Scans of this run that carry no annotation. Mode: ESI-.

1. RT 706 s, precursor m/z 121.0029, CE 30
53.053,26
61.987,901
65.997,634
66.033,43
70.028,31
82.094,34
93.033,53
94.028,1000
121.004,245

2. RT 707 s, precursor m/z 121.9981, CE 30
61.987,250
65.997,124
66.033,43
94.028,1000
94.979,25
95.012,173
95.023,28
95.032,27
121.998,86

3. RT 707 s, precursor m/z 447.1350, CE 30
78.957,8
168.988,16
269.034,62
330.981,7
447.135,1000

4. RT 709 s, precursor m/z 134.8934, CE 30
92.024,59
99.924,14
134.893,1000

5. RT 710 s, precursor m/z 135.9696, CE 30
65.013,32
65.997,25
79.956,20
80.964,99
92.024,399
92.049,81
93.033,518
94.028,19
99.924,144
105.959,17
108.044,21
109.003,304
135.970,1000

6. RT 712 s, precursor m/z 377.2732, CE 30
56.539,581
68.290,667
79.198,604
79.599,589
92.674,908
116.927,1000
118.936,681
195.269,758
211.512,792
269.336,954

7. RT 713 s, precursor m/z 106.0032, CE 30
59.012,309
71.008,139
72.992,1000
75.007,772

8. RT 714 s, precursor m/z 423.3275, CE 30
61.987,454
80.048,11
96.081,15
116.926,16
146.049,14
205.159,247
218.948,23
423.327,1000

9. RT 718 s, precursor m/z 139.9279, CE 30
68.012,31
92.012,30
96.007,62
96.044,110
97.930,1000
98.023,135
99.924,111
107.938,76
111.007,25
139.928,127

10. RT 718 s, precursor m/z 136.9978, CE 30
65.997,89
92.049,59
93.033,1000
94.028,88
99.924,116
109.003,663

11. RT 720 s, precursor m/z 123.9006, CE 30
66.033,123
78.033,22
80.049,78
81.044,26
82.028,29
94.028,944
94.979,31
95.012,119
95.032,25
96.044,192
96.991,24
106.028,20
122.023,54
123.901,1000

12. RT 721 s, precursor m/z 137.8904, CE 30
65.997,71
68.012,22
93.033,488
93.044,68
94.028,110
94.036,25
99.924,92
109.003,360
111.007,26
123.031,21
137.890,1000

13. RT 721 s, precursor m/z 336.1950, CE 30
59.013,335
61.987,1000
66.935,415
153.924,429

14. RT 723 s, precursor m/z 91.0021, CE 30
67.052,967
71.898,1000
77.001,906

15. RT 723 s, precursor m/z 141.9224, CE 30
99.924,1000
100.924,77
109.932,115
141.922,127

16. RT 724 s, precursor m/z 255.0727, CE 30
116.927,1000
193.157,803
219.844,882

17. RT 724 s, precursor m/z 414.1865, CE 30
214.056,56
299.159,1000
300.162,93

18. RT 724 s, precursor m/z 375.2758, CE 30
53.966,713
96.112,731
97.939,807
144.854,859
336.914,1000

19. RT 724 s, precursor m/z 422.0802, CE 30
61.987,1000

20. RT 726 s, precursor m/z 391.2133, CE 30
61.987,849
107.953,889
120.967,900
139.850,849
232.233,964
236.853,1000

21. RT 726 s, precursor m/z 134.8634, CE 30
92.024,1000
99.924,280
134.865,649

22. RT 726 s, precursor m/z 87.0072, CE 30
59.012,49
59.945,23
60.029,22
61.090,28
78.939,29
87.007,1000

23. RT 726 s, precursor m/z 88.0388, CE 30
59.012,72
71.012,64
78.048,6
88.039,1000

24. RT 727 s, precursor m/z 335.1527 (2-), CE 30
78.957,334
103.565,33
126.313,31
145.770,28
156.942,42
158.076,34
205.159,500
206.163,39
232.069,204
232.569,41
265.049,43
335.153,1000
482.811,39

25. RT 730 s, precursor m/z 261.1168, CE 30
96.959,1000
261.117,224

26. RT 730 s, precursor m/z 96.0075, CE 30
50.002,117
68.013,1000
76.968,94
78.958,93
96.008,463

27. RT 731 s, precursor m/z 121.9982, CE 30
61.987,189
65.997,141
66.033,61
94.028,1000
94.979,26
95.012,229
121.999,111

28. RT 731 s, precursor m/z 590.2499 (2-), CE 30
85.028,485
95.012,73
99.007,88
101.023,312
105.443,35
113.023,884
127.039,88
145.048,40
160.036,67
169.793,43
187.149,160
231.138,78
305.249,420
451.154,44
471.218,267
471.717,180
480.723,50
493.210,193
493.710,178
530.321,54
581.246,1000
581.747,524
582.248,82
763.374,63
781.388,716
782.386,336
799.395,159
931.344,82
943.441,421
944.435,219
961.447,552
962.453,270

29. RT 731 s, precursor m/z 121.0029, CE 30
61.987,627
65.997,607
70.051,28
93.033,42
94.028,1000
121.003,282

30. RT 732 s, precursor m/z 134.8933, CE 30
92.024,44
99.924,18
134.893,1000

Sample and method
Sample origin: Mus musculus
Acquired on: Thermo Q Exactive Orbitrap
Preparation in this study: 20 mg kidney homogenized in cold methanol with 2-chlorophenylalanine, filtered; HSS T3 reversed-phase UPLC, Q Exactive Orbitrap, positive and negative modes.
This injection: treatment: unilateral ischemia-reperfusion (UIR); method: negative mode; strain: C57BL/6; time: day 21 after surgery; material: kidney
Project: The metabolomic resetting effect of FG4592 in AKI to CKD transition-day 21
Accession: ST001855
